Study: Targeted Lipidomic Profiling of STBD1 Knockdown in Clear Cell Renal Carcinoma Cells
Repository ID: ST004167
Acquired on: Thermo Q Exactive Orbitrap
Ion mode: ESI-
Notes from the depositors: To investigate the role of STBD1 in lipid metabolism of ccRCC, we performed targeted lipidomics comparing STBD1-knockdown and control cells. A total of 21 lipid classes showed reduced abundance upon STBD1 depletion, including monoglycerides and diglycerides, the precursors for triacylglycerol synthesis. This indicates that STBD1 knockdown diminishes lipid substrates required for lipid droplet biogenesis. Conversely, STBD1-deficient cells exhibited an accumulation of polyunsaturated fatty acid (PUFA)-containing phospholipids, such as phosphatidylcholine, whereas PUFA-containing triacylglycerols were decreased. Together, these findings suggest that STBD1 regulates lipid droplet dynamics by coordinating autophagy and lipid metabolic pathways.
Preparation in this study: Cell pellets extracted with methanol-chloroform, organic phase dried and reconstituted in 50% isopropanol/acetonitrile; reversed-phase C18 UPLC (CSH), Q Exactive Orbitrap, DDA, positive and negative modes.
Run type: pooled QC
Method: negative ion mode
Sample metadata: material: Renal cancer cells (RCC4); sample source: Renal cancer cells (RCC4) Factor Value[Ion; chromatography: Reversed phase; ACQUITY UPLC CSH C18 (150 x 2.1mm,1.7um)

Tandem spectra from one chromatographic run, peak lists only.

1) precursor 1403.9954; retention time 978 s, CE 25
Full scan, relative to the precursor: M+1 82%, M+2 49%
<peaks>
1139.4441|47
767.1861|50
575.4745|100
575.3888|60
575.3483|36
417.2431|56
367.1440|48
281.2490|95
280.1397|40
255.2326|68
152.9947|87
</peaks>

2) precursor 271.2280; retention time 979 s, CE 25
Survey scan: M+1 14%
<peaks>
271.2272|100
158.0680|11
</peaks>

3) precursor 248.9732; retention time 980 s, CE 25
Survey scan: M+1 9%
<peaks>
248.9732|100
112.9844|3
</peaks>

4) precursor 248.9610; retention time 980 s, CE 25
<peaks>
112.9844|100
</peaks>

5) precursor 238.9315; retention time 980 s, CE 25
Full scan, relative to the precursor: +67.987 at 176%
<peaks>
229.8363|4
195.1392|11
138.9140|3
112.9841|12
102.9555|100
</peaks>

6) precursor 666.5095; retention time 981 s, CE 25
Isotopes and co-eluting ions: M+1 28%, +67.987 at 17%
<peaks>
666.5076|45
575.4203|89
377.2096|38
288.2935|47
241.2176|100
152.9950|56
114.1532|22
78.9569|36
</peaks>

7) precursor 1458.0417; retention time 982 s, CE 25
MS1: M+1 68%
<peaks>
951.3245|16
701.5068|23
699.5040|21
472.9472|13
419.2560|21
418.9948|13
417.2412|34
304.1729|13
283.2646|27
281.2493|100
152.9951|45
78.9574|23
</peaks>

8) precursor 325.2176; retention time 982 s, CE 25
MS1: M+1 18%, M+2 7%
<peaks>
325.2175|100
163.1122|4
</peaks>

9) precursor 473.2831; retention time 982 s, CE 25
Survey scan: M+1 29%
<peaks>
473.2822|100
255.2855|6
190.8186|6
129.9094|5
77.0574|5
</peaks>

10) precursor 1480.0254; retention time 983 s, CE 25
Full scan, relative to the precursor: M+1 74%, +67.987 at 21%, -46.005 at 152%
<peaks>
1049.2332|47
575.4738|100
575.3962|58
393.7763|45
378.0885|47
344.3631|44
320.8185|46
281.2483|83
184.0705|41
158.1090|45
</peaks>

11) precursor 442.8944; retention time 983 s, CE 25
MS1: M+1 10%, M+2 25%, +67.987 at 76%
<peaks>
340.7594|11
337.0146|11
271.9036|11
238.9311|21
223.0383|12
112.9844|13
102.9556|100
</peaks>

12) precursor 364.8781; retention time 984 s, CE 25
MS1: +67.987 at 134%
<peaks>
253.1329|15
228.9036|16
102.9549|59
92.9266|100
</peaks>

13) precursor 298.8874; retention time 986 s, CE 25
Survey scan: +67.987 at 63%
<peaks>
271.0084|14
259.1145|12
104.9523|22
102.9551|24
94.9236|100
</peaks>

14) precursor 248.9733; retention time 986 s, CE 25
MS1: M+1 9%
<peaks>
248.9731|100
112.9844|3
</peaks>

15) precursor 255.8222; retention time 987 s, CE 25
<peaks>
219.8453|100
186.2856|7
175.8632|6
119.9456|12
97.4794|17
</peaks>

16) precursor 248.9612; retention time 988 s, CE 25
<peaks>
112.9844|100
</peaks>

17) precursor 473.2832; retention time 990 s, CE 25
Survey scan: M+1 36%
<peaks>
473.2823|100
262.2601|6
257.0738|6
137.5400|7
97.4814|12
97.4750|12
76.8541|6
</peaks>

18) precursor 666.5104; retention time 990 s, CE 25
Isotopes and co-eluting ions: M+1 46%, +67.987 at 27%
<peaks>
666.5139|27
377.2093|62
241.2179|100
187.1207|23
152.9948|29
85.1118|23
78.9569|22
</peaks>

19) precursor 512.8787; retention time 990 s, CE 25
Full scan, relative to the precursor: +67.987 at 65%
<peaks>
344.9752|58
247.1634|61
135.8096|50
118.6570|61
112.4102|58
104.9522|78
97.4807|100
</peaks>

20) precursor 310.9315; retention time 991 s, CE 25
<peaks>
297.0332|8
174.9555|100
149.0962|33
139.1487|8
</peaks>

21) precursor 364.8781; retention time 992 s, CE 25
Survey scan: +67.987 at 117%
<peaks>
210.2294|18
205.5438|21
153.2158|18
133.3431|19
111.7220|19
102.9550|64
97.4828|35
97.4761|67
92.9266|100
82.3114|18
</peaks>

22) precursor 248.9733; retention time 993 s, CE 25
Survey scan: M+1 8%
<peaks>
248.9732|100
112.9844|2
</peaks>

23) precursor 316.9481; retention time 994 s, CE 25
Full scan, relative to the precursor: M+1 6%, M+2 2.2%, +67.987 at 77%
<peaks>
180.9727|6
112.9844|100
</peaks>

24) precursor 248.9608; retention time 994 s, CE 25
<peaks>
112.9843|100
</peaks>

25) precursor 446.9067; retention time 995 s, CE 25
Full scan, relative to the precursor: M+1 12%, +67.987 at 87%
<peaks>
264.2407|28
242.9418|32
174.9550|100
97.4794|46
82.6781|34
</peaks>

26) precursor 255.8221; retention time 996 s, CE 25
<peaks>
255.8232|7
219.8449|100
148.9974|5
119.9454|9
</peaks>

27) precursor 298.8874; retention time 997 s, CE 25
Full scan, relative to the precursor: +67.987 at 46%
<peaks>
206.8503|12
104.9522|29
102.9552|31
94.9237|100
</peaks>

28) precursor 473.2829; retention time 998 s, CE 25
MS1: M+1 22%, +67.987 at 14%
<peaks>
473.2823|100
284.5605|6
182.9601|5
179.0013|6
97.4792|10
97.2580|5
94.3083|5
89.5780|4
87.7093|5
</peaks>

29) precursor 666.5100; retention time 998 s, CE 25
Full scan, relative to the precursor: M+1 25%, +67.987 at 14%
<peaks>
395.2226|29
377.2092|52
241.2176|100
152.9949|52
142.9637|27
139.9232|27
</peaks>

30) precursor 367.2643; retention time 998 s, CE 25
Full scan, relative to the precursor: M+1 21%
<peaks>
367.2631|100
225.1465|11
180.9899|12
94.9234|24
</peaks>

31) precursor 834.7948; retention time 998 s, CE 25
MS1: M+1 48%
<peaks>
575.5063|100
148.7696|32
148.0493|33
124.6739|31
97.4783|45
93.0242|30
91.3770|32
</peaks>

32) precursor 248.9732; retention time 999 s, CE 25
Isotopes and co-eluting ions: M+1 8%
<peaks>
248.9731|100
112.9843|3
</peaks>

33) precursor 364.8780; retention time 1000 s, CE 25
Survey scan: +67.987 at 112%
<peaks>
355.0193|21
299.0572|21
228.9015|27
124.9496|24
102.9548|81
92.9265|100
</peaks>

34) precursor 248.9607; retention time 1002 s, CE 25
<peaks>
112.9844|100
</peaks>

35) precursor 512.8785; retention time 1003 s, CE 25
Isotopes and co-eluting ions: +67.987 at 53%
<peaks>
339.3517|23
308.9166|30
240.9301|20
235.2071|21
154.1848|19
104.9528|100
104.0966|19
</peaks>

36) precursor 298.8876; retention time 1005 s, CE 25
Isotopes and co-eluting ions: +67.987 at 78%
<peaks>
259.1107|9
252.9958|13
180.1368|10
153.8312|9
104.9519|18
102.9550|32
94.9236|100
</peaks>

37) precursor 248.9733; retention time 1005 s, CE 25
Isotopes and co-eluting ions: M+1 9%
<peaks>
248.9731|100
112.9843|3
</peaks>

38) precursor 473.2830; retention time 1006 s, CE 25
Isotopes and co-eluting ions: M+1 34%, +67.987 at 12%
<peaks>
473.2828|100
194.8203|5
191.8477|5
154.0358|6
124.0449|5
111.9070|5
106.9018|5
</peaks>

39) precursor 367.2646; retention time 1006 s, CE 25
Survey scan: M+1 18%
<peaks>
367.2632|100
278.3044|11
187.9421|14
153.1909|10
94.9237|10
91.0531|9
85.0788|11
</peaks>

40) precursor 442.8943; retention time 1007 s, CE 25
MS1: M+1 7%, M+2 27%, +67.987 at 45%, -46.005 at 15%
<peaks>
410.8739|11
338.6736|12
314.7716|13
244.2487|11
238.9317|23
112.9840|17
102.9555|100
98.8662|13
</peaks>

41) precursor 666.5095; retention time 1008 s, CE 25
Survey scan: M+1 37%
<peaks>
666.5094|41
459.6829|33
377.2098|83
288.2925|62
272.8032|35
241.2169|100
227.9786|36
204.9703|36
152.9946|79
</peaks>

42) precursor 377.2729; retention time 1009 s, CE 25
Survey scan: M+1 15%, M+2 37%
<peaks>
291.4879|77
279.0355|78
259.5273|77
201.6164|75
166.8481|80
104.9527|100
78.3987|73
</peaks>

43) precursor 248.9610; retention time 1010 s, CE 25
<peaks>
112.9844|100
</peaks>

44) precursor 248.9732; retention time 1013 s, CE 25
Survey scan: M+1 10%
<peaks>
248.9731|100
112.9844|4
</peaks>

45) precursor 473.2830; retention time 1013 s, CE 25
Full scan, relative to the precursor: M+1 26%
<peaks>
473.2820|100
240.6568|6
195.0174|6
164.5368|6
144.7155|5
128.1854|6
109.0555|6
97.8339|8
97.4811|14
88.3558|6
</peaks>

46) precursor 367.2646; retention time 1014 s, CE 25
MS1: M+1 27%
<peaks>
367.2637|100
143.8838|14
94.9231|59
83.0033|16
</peaks>

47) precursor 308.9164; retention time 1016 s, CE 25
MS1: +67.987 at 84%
<peaks>
220.8526|13
204.7671|7
112.9841|10
104.9526|100
103.1148|7
</peaks>

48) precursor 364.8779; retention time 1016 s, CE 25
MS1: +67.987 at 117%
<peaks>
228.9014|23
108.0894|15
107.9201|15
102.9547|40
92.9268|100
</peaks>

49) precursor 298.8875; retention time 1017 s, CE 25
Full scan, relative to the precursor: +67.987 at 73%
<peaks>
275.9156|12
271.0085|14
223.0097|11
104.9521|24
102.9549|36
94.9236|100
</peaks>

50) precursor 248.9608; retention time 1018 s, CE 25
<peaks>
112.9843|100
</peaks>

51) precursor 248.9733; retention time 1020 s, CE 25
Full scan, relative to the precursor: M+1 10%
<peaks>
248.9732|100
112.9844|4
</peaks>
